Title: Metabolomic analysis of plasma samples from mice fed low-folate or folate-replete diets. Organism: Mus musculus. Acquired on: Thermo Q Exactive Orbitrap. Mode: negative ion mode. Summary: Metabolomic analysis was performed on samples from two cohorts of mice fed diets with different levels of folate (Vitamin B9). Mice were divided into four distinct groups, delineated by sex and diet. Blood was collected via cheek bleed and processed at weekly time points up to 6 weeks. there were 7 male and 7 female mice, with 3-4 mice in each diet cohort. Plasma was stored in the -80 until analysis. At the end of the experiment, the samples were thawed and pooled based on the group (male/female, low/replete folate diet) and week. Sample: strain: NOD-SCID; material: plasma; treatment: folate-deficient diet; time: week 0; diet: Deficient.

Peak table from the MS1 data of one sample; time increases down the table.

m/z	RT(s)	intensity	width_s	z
220.937	212	7.4e4	44	-
341.064	212	6.4e4	68	-
175.098	212	5.7e4	33	-
183.067	213	3.8e5	13	1
139.077	213	7.9e4	14	-
386.062	213	5.8e4	25	-
285.146	215	5.5e4	36	-
152.047	215	5.4e4	21	-
356.100	215	5.2e4	21	-
387.070	216	1.9e5	25	1
255.089	216	9.5e4	26	-
224.091	216	7.0e4	21	-
282.984	216	4.6e4	14	-
168.031	216	4.5e4	28	-
111.020	217	4.9e5	15	1
227.068	217	6.5e4	13	-
199.997	217	6.3e4	18	-
146.025	217	5.3e4	47	-
204.113	217	4.5e4	28	-
193.051	218	2.1e5	17	1
220.977	218	2.0e5	11	-
180.034	219	2.9e5	17	-
400.210	219	6.7e4	34	-
234.974	219	5.1e4	10	-
137.036	221	1.2e5	18	-
419.012	221	4.4e4	66	-
233.013	222	3.8e5	19	-
147.067	222	1.9e5	20	-
384.060	222	9.8e4	26	-
193.062	222	8.9e4	18	-
260.114	222	7.8e4	30	-
264.001	222	6.5e4	12	-
113.025	222	4.6e4	78	-
172.958	223	3.9e5	49	-
154.948	223	1.9e5	39	-
142.051	223	6.2e4	21	-
119.050	223	5.9e4	17	-
73.041	223	5.5e4	15	-
126.056	223	5.4e4	77	-
169.018	224	3.4e5	15	-
145.026	224	2.0e5	15	-
121.066	224	9.2e4	18	-
190.966	224	4.4e4	8	-
200.093	225	3.7e5	30	1
85.030	225	1.7e5	21	-
276.932	225	1.0e5	61	-
320.896	225	4.8e4	28	-
173.958	225	4.7e4	44	-
203.998	227	4.7e5	12	1
203.002	227	2.8e5	12	1
172.090	227	9.5e4	16	-
232.925	227	8.5e4	53	-
198.078	227	7.7e4	32	-
227.998	228	3.4e5	13	1
173.046	228	9.0e4	27	-
125.900	229	1.4e5	7	-
177.023	229	1.2e5	18	-
122.968	229	4.7e4	47	-
212.093	230	1.3e5	24	-
284.126	230	6.6e4	32	-
222.044	230	4.2e4	17	-
229.120	231	2.3e5	28	1
230.104	231	8.3e4	55	-
194.046	231	6.7e4	12	-
414.071	231	4.9e4	25	-
346.064	232	1.9e5	15	1
262.130	232	8.4e4	29	-
186.078	232	8.4e4	57	-
161.082	232	4.7e4	43	-
367.186	234	1.8e5	11	-
234.073	234	9.7e4	36	-
138.056	234	8.0e4	33	-
190.051	234	6.9e4	15	-
202.019	234	5.7e4	8	-
172.087	235	6.8e4	9	-
298.130	235	6.4e4	16	-
403.198	235	4.5e4	33	-
207.088	236	5.5e5	32	-
233.123	236	1.8e5	22	-
383.187	236	1.1e5	36	-
221.082	236	4.2e4	61	-
195.083	237	7.4e4	30	-
440.873	237	6.0e4	51	-
172.092	238	2.3e5	12	-
125.900	238	1.4e5	16	-
181.087	238	8.1e4	22	-
251.079	239	1.2e5	17	-
211.919	239	1.1e5	6	-
252.088	239	9.2e4	20	-
442.130	239	8.9e4	10	-
172.037	239	6.7e4	13	-
423.091	241	2.9e5	17	-
115.040	241	2.5e5	10	-
229.145	241	2.0e5	32	-
174.102	241	2.0e5	29	-
212.086	241	1.7e5	14	-
123.057	241	1.1e5	214	-
385.968	241	9.4e4	22	-
172.158	241	9.2e4	15	-
92.022	241	5.3e4	13	-
132.057	241	5.2e4	49	-
233.985	242	3.2e5	15	-
215.002	242	3.1e5	15	-
485.927	242	7.8e4	6	-
211.983	242	6.9e4	17	-
131.038	242	6.7e4	10	-
636.104	242	6.4e4	8	-
559.120	242	6.3e4	16	-
169.014	242	6.1e4	9	-
136.040	242	4.5e4	8	-
208.091	242	4.3e4	27	-
143.108	243	2.9e5	8	-
445.129	243	1.4e5	7	1
488.932	243	1.3e5	7	-
241.648	243	9.9e4	13	-
116.051	243	7.3e4	16	-
158.061	243	6.0e4	17	-
173.998	243	6.0e4	14	-
153.092	243	5.3e4	38	-
114.069	243	5.0e4	23	-
121.030	244	4.7e5	8	-
486.934	244	3.0e5	6	-
507.952	244	1.8e5	10	1
195.114	244	1.7e5	23	-
291.960	244	1.5e5	8	-
172.039	244	1.0e5	19	-
483.066	244	1.0e5	8	-
350.007	244	7.8e4	12	-
311.899	244	5.4e4	10	-
470.071	244	5.4e4	10	-
81.953	244	5.3e4	14	-
424.005	244	4.7e4	5	-
132.045	245	2.9e5	15	1
462.969	245	2.6e5	12	1
425.013	245	1.7e5	8	-
489.942	245	1.6e5	8	-
154.088	245	1.4e5	36	-
94.982	245	1.4e5	10	-
109.041	245	8.6e4	60	-
658.086	245	8.4e4	10	-
681.991	245	8.1e4	8	-
309.902	245	7.6e4	6	-
613.223	245	7.4e4	17	1
301.093	245	7.0e4	23	-
172.111	245	6.3e4	21	-
424.094	245	5.7e4	15	-
401.047	245	5.4e4	13	-
249.959	245	4.6e4	15	-
407.090	246	2.5e5	19	-
94.983	246	1.3e5	12	-
220.147	246	9.6e4	209	-
295.131	246	8.6e4	53	-
567.922	246	7.5e4	8	-
223.081	246	7.0e4	23	-
166.060	246	7.0e4	8	-
631.179	246	5.3e4	15	-
77.039	246	5.0e4	13	-
349.003	248	3.8e5	20	-
220.062	248	2.1e5	21	-
463.946	248	2.0e5	20	1
212.082	248	1.6e5	10	-
642.096	248	1.2e5	9	1
235.171	248	1.1e5	216	-
273.977	248	7.7e4	15	-
158.046	248	7.6e4	21	-
697.317	248	6.9e4	19	-
212.036	249	1.0e5	15	-
414.028	249	1.0e5	10	-
211.967	249	7.5e4	15	-
872.607	249	6.3e4	19	-
210.995	249	4.5e4	13	-
211.994	250	4.2e5	21	-
128.108	250	1.8e5	29	-
172.159	250	1.1e5	19	-
166.059	250	8.3e4	15	-
106.042	250	6.7e4	8	-
408.094	250	6.5e4	16	-
155.072	250	6.1e4	22	-
111.082	251	3.1e5	28	1
107.050	251	2.8e5	16	-
172.092	251	2.5e5	11	-
173.095	251	1.4e5	32	-
197.046	251	1.0e5	16	-
210.054	251	1.0e5	30	-
374.123	251	5.1e4	12	-
222.078	252	5.2e5	25	-
115.040	252	3.3e5	15	1
367.186	252	1.4e5	13	1
390.124	252	6.4e4	12	-
136.992	252	6.2e4	38	-
217.099	252	6.2e4	23	-
228.088	252	6.1e4	34	-
461.070	252	5.1e4	17	-
361.142	253	7.1e4	32	-
259.130	253	5.8e4	12	-
122.033	253	4.8e4	24	-
148.907	255	2.1e5	5	-
197.958	256	6.7e4	143	-
159.030	256	6.4e4	17	-
428.115	256	5.2e4	20	-
